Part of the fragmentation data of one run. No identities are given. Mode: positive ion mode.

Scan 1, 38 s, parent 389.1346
120.0800 73
121.0845 5
130.0496 3
130.0883 3
132.0493 2
140.0713 2
149.0567 10
162.0547 7
166.0500 2
166.0859 100
167.0607 3
196.9540 2
217.1221 3
224.0577 5
226.0681 3
248.0099 2
286.0964 3
372.1914 2

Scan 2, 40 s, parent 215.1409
109.1055 5
116.0707 100
117.0715 8
128.0731 5
179.9032 4
183.1136 8
188.0403 3
190.1377 5
197.0933 3
215.1384 79

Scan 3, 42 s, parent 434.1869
112.0991 10
146.1632 9
153.1010 12
166.0881 16
191.0291 10
192.1102 8
222.1624 9
227.1099 11
232.1219 8
243.8471 12
246.1285 9
254.1105 10
323.1488 11
336.0823 9
347.1349 11
349.1639 15
376.0516 11
434.1926 100

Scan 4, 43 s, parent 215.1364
114.9681 3
116.0717 100
118.0819 4
138.0747 4
141.9989 4
142.9669 5
154.0437 5
157.0040 3
173.1512 2
178.0159 3
183.0783 4
190.9862 3
196.1089 4
197.0404 3
197.0801 3
198.0745 2
198.1131 3
215.1400 57

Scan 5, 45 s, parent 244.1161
89.0586 10
100.0766 8
113.0859 14
116.0537 10
117.0494 10
118.0575 9
118.9367 10
120.0822 9
127.0494 36
127.1113 10
137.0575 8
152.1039 6
166.0836 36
200.0222 9
204.0512 6
217.0486 7
225.1256 8
244.1138 100

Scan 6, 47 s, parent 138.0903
107.0488 8
113.9612 8
116.9729 7
126.0417 11
127.9697 9
129.8877 5
129.9757 6
135.0466 11
138.0920 100

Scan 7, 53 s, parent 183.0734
88.9319 9
97.1019 5
97.9716 20
113.9616 24
114.9636 7
128.9421 7
131.9736 24
140.0641 16
141.9592 72
142.9612 11
153.9647 8
159.0079 11
159.9690 100
174.2222 6
177.9795 43
183.0737 17

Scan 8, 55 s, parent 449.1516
89.0626 4
141.0995 6
155.1181 4
230.0424 20
233.0899 3
241.0114 3
242.1009 100
242.1475 3
243.0999 11
246.1539 5
261.0968 6
276.0830 3
295.9565 5
337.0161 4
340.6559 4
351.0308 4
406.0936 4
447.1214 3

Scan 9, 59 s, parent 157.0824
106.9916 13
112.0747 10
114.9724 10
124.0031 9
125.0011 17
140.0725 9
145.0409 6
145.9347 3
152.9915 4
157.0841 100

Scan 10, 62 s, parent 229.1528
96.0902 56
114.9649 81
125.9658 46
144.0038 52
145.9307 100
146.9624 30
147.9275 62
163.9371 44
169.0416 41
170.0201 51
181.9518 81
182.9828 29
204.9669 32
211.0651 33
222.9313 43

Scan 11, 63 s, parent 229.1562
112.9557 9
112.9924 7
142.9688 16
146.9601 7
169.0051 7
181.9446 9
183.1579 10
187.9497 6
188.0231 12
194.0817 9
204.0872 12
204.9602 30
206.0503 12
210.0242 12
214.1460 11
229.1545 100

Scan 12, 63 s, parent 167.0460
84.9553 15
120.9874 12
121.0290 5
121.0874 10
122.0220 5
124.0835 16
125.9855 14
132.9422 6
135.9818 10
138.0583 8
141.0751 8
143.9950 9
144.9611 7
146.0576 7
150.0218 12
151.0391 10
162.0098 7
167.0443 100

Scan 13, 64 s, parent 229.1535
87.0529 10
114.9714 8
145.9315 6
149.0615 8
163.9282 7
163.9660 5
181.2146 5
193.0652 6
229.1553 100

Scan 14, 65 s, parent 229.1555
79.0544 6
86.0154 8
111.9610 5
124.9673 9
129.0328 8
145.9289 6
163.9364 12
165.0779 9
183.9808 4
186.9585 4
195.1112 7
197.0423 6
206.9755 7
210.0724 6
210.1021 6
213.1232 6
229.1527 100

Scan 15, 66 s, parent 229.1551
111.0510 7
111.0777 7
121.1053 11
134.0766 10
149.0720 13
163.9386 9
173.1115 4
181.9516 10
183.1577 7
189.0226 6
211.1091 6
211.1456 8
212.0952 9
220.1263 7
229.1561 100

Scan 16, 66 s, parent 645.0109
152.1164 66
206.0589 87
216.1109 97
351.9716 69
378.4210 81
399.4781 72
453.0476 72
479.9735 87
507.9526 62
529.9647 75
550.7957 72
577.1949 75
591.2760 69
603.0436 97
629.9290 87
632.9993 87
641.5199 81
642.4984 100

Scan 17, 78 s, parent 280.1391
92.0554 8
100.0774 7
116.0717 59
117.0735 9
118.0590 11
118.0849 9
119.0497 23
120.0739 7
136.0747 100
162.0436 16
182.0788 9
209.0175 10
215.1400 9
232.1039 9
244.1694 10
253.9921 9
264.1205 11
264.1747 10

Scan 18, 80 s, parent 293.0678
107.0479 6
121.0641 27
129.0139 11
138.0237 19
158.9048 6
162.1269 5
165.0552 11
179.0424 9
180.0463 10
192.9949 6
193.0180 20
202.0397 100
211.0275 16
243.0432 19
252.1667 8
257.0320 9
275.0683 6
275.1413 8

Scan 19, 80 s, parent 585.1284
163.1509 12
193.0192 26
211.0255 43
213.0351 13
221.0102 12
229.0354 10
233.0133 18
239.0243 9
241.9624 9
257.0320 13
275.0448 10
321.0466 17
385.0636 20
403.0761 100
404.0539 12
405.0827 16
421.0786 49
422.0871 20

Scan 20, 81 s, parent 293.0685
85.0961 6
87.0582 5
119.0485 6
121.0650 35
122.0684 6
129.0215 12
138.0247 31
165.0564 9
179.0362 8
180.0533 6
193.0339 18
197.0543 5
202.0382 100
203.0402 6
211.0288 17
243.0396 17
257.0322 12
275.1539 9

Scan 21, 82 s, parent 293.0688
121.0660 8
123.0445 3
124.0252 4
129.0215 12
138.0269 6
180.0412 3
193.0370 17
202.0384 100
203.0376 4
211.0268 11
213.0404 4
229.0306 3
231.0537 4
239.0250 7
243.0363 3
257.0325 6
275.0483 3
275.1491 4

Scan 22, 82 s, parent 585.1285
166.0046 6
175.0084 22
193.0150 26
211.0276 48
229.0387 8
231.0285 8
255.9777 7
257.0335 36
258.0407 7
285.0290 9
286.0359 7
321.0410 12
323.0451 6
357.0534 8
403.0695 100
404.0757 9
421.0444 12
421.0814 19

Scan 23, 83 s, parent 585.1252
137.0577 8
193.0132 39
199.0741 8
205.0452 9
211.0256 25
239.0244 18
248.0289 9
257.0326 42
262.0306 8
321.0506 21
356.0939 8
403.0697 100
404.0682 17
405.1053 12
421.0825 29
423.0801 12
551.0755 10
571.1470 11

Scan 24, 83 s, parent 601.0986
179.9888 12
190.9720 6
205.0442 10
206.9948 12
208.9900 100
211.0202 7
226.9962 8
235.9763 8
237.9928 11
256.9953 6
327.0276 8
345.0667 7
373.0378 22
374.0329 10
419.0395 61
420.0469 24
421.0428 14
436.0602 10

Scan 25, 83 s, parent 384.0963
121.0639 7
146.0595 6
165.0531 6
180.0470 5
193.0173 18
198.0523 3
199.1002 4
201.9911 4
202.0391 100
203.0424 4
205.0467 18
211.0245 15
257.0341 9
261.0732 3
293.0667 17
294.0680 3
366.0400 3
382.2127 3

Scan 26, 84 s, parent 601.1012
166.9698 14
182.0025 15
207.9841 16
208.9893 87
225.9952 15
226.9982 21
235.9749 17
253.9828 15
254.9939 41
256.0024 19
271.0249 15
373.0365 52
374.0464 24
417.0466 20
419.0455 100
420.0462 25
436.0354 21
437.0533 23

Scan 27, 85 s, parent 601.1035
121.0235 9
179.9824 15
208.9911 100
209.9928 18
211.9822 13
235.9807 11
254.9917 13
256.0076 12
273.0146 9
309.0428 11
327.0309 10
327.0482 11
373.0345 29
418.0365 10
419.0419 98
420.0460 14
436.0418 24
476.0325 11

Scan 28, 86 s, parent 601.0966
178.9835 11
179.9863 9
192.9949 21
193.9674 10
194.9735 11
206.9964 13
208.9905 100
209.9920 22
211.9820 9
225.9953 10
253.9860 18
273.0018 16
327.0334 20
373.0390 44
374.0415 16
419.0417 99
420.0451 19
436.0431 14

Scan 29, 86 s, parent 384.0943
120.0531 3
121.0641 6
129.0220 6
138.0262 10
147.0464 5
175.0046 4
193.0181 8
202.0395 100
203.0427 6
205.0481 36
205.0972 3
211.0261 11
221.0106 2
223.0546 4
239.0253 4
257.0304 5
293.0674 23
293.1140 3

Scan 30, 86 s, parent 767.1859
175.0078 7
193.0161 22
211.0278 28
221.0147 11
239.0252 12
257.0360 12
275.0409 12
309.0899 6
333.0381 7
357.0678 6
375.0807 6
385.0536 16
403.0710 100
404.0680 26
421.0789 33
585.1286 26
586.1470 9
587.1430 7

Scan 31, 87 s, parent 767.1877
175.0049 9
193.0181 16
194.0291 5
211.0309 19
257.0357 18
275.0460 5
352.1195 4
357.0643 4
367.0531 4
385.0586 8
403.0705 100
404.0687 13
412.8232 4
421.0821 23
520.0881 4
585.0812 5
585.1284 27
586.1260 20

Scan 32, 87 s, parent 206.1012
115.0548 3
118.0643 8
130.0647 2
132.0816 7
143.0717 2
144.0824 13
146.0599 36
159.0920 12
170.0623 2
188.0709 100
189.0737 7

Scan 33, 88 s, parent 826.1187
171.0067 5
188.0696 26
205.1004 37
206.0961 8
213.9208 5
288.9749 5
349.9735 6
412.0307 7
477.9762 5
494.0043 7
540.0052 7
558.0289 8
620.3236 5
622.0254 100
623.0278 17
644.0140 38
645.0121 8
747.0347 7

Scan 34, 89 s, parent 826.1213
145.0828 3
188.0700 22
189.0727 7
205.0982 25
206.1020 3
267.9414 8
287.9501 3
325.0592 3
393.9776 5
448.0929 4
449.1270 5
455.9459 3
461.1267 4
540.0037 7
621.9289 5
622.0287 100
623.0248 15
644.0170 26

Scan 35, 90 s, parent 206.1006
115.0539 5
118.0643 13
131.0709 2
132.0796 7
143.0734 6
144.0798 14
146.0601 43
147.0630 3
159.0925 10
160.0944 4
170.0602 6
188.0706 100
189.0730 19

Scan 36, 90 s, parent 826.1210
145.0848 4
188.0721 20
205.0987 30
269.1060 4
312.8642 4
362.0780 4
455.9964 4
480.4576 4
510.0686 4
540.0115 20
552.0601 4
621.9359 5
622.0279 100
622.2150 4
623.0370 9
624.0475 5
644.0031 12
646.0316 4

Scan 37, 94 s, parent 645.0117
140.0647 23
181.0728 18
188.0712 26
241.0240 34
423.0475 21
433.9485 33
449.1066 21
463.0499 18
471.1407 22
485.0130 19
513.0408 22
534.0962 21
534.6948 40
544.1142 22
566.7164 20
584.1577 37
600.3373 27
645.0190 100

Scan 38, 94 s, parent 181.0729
95.9724 9
97.9692 8
113.9644 11
124.0538 22
131.9743 6
148.0263 7
157.9797 6
177.9803 6
181.0742 100

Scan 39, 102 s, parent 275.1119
107.0687 7
120.0812 6
133.0275 7
157.0993 13
160.1194 7
172.9561 7
197.1509 8
199.0554 7
213.1069 7
221.0407 10
233.9942 6
251.9925 24
256.1311 6
258.1242 6
259.1024 7
264.9266 7
273.0589 8
275.1101 100

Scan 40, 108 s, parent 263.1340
105.0328 3
105.0719 5
130.0831 4
131.0457 4
137.0462 3
149.0259 4
149.0611 4
203.0739 4
210.0385 4
214.0343 3
218.0861 4
226.1430 3
226.9197 3
234.9472 5
238.0752 5
253.9109 5
261.1306 100
263.1374 31

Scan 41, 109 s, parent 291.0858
86.0949 16
99.0532 8
109.0597 8
133.1051 8
135.0119 7
151.0327 8
177.0439 9
181.1258 7
189.1235 9
221.0504 8
225.0800 7
231.0899 13
247.1047 17
272.0642 9
277.9156 10
284.9020 8
289.0920 100
291.0829 87

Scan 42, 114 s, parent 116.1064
74.9421 6
116.1061 100

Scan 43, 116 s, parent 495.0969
107.0482 8
119.0915 8
133.0601 10
149.0811 8
170.1207 8
193.9211 8
201.1134 9
209.0145 8
227.0236 16
245.0297 32
247.0438 15
262.0034 9
263.0356 10
339.1087 9
343.0328 8
343.3864 9
361.0595 100
362.0650 27

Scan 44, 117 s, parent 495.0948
183.0281 9
185.0483 13
192.1232 9
201.0495 9
227.0211 14
245.0358 48
274.0683 9
311.0661 9
321.0834 9
331.2162 20
333.1100 9
343.0401 12
344.1906 13
345.0122 12
361.0583 100
362.0660 36
371.9189 8
492.1711 8

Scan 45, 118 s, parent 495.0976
136.1131 8
147.0123 8
165.0265 22
183.0330 17
199.0037 10
201.0478 10
227.0243 29
245.0329 26
247.0841 8
319.1609 10
325.1169 15
343.0517 17
361.0122 12
361.0605 100
362.0649 32
419.1067 9
480.1768 9
493.2749 9

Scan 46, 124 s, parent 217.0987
86.0984 10
101.0581 9
112.0720 7
116.0718 8
133.0843 7
137.0493 8
144.0818 100
145.0821 5
155.0992 8
174.9406 7
194.9430 11

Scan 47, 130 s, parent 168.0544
84.9606 4
91.0173 4
93.0332 8
110.0336 3
119.0062 4
126.0357 4
128.0172 3
135.0468 7
139.0511 12
147.0523 3
148.0547 11
150.0588 3
150.9952 4
151.0424 3
155.0414 5
162.0064 3
163.0287 6
168.0553 100

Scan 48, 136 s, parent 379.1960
130.0697 7
133.0850 6
134.0615 6
140.0496 8
151.0432 7
171.1447 6
173.0943 7
176.0716 7
247.1186 6
305.0750 7
331.1372 6
332.1524 6
333.0273 9
344.1155 6
377.1377 24
377.1828 6
377.2098 10
379.1911 100

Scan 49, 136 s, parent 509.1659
120.0848 15
131.0030 9
181.0938 9
201.0704 9
201.1274 15
232.1128 8
280.1508 11
316.1341 14
323.0431 9
331.1736 9
363.6847 8
444.1634 9
448.2010 10
487.6610 9
489.1510 12
506.2186 10
507.2489 32
509.1637 100

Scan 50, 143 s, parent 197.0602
93.0677 5
111.0180 5
113.0383 6
117.0388 4
124.0897 5
126.0446 7
126.0984 7
134.0101 6
140.0488 5
145.0552 7
147.0374 7
155.0498 5
159.0174 5
162.0343 5
168.0560 59
174.9771 4
192.9812 4
197.0564 100

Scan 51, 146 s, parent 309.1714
86.0974 7
91.0534 7
102.0536 6
112.0509 6
129.1013 6
130.0642 9
136.0359 6
150.9897 7
158.0992 6
161.0634 7
173.0282 8
198.0820 21
232.1422 8
248.0905 7
262.9956 6
283.0986 7
307.1642 9
309.1676 100

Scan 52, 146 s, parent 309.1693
129.0866 6
136.0357 6
137.0499 7
144.0427 11
166.0888 5
174.0278 6
177.0508 6
187.1169 7
190.0819 5
230.1466 5
239.0747 5
242.0378 6
255.0384 6
265.9906 6
276.1433 6
278.8280 7
307.1379 6
309.1675 100

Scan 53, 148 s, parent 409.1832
114.1026 2
149.1320 1
156.0061 1
190.9968 1
219.1355 1
251.0738 1
257.1378 1
259.0247 2
269.0832 1
319.1292 2
329.1053 2
343.1489 1
349.1873 5
350.1912 1
365.1422 1
407.1406 3
407.1921 35
409.1827 100

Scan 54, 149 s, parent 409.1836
349.1835 13
407.1887 100
409.1861 13

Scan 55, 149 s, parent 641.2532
89.0587 17
133.0856 29
156.0083 9
157.0158 2
177.1109 10
271.0335 14
371.2279 100
372.2334 10
373.2309 3

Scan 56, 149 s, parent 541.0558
156.0110 43
157.0112 4
271.0319 100
272.0346 11
273.0276 11

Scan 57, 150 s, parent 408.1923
349.1836 57
350.1876 7
408.1920 100

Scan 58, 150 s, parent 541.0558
92.0479 2
116.0276 2
156.0116 59
157.0159 2
158.0084 8
159.0118 3
177.0243 3
201.0066 2
223.0260 2
248.0843 2
271.0318 100
272.0321 11
273.0283 12
459.2851 3

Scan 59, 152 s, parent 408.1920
251.1056 3
349.1832 65
350.1879 10
408.1920 100

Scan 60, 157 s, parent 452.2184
393.2096 71
394.2129 10
395.2121 3
452.2185 100

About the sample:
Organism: Homo sapiens
Mass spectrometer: maXis impact HD
Sample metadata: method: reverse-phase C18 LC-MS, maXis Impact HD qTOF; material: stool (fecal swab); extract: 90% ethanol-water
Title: American Gut Phase 1 - Metabolomics
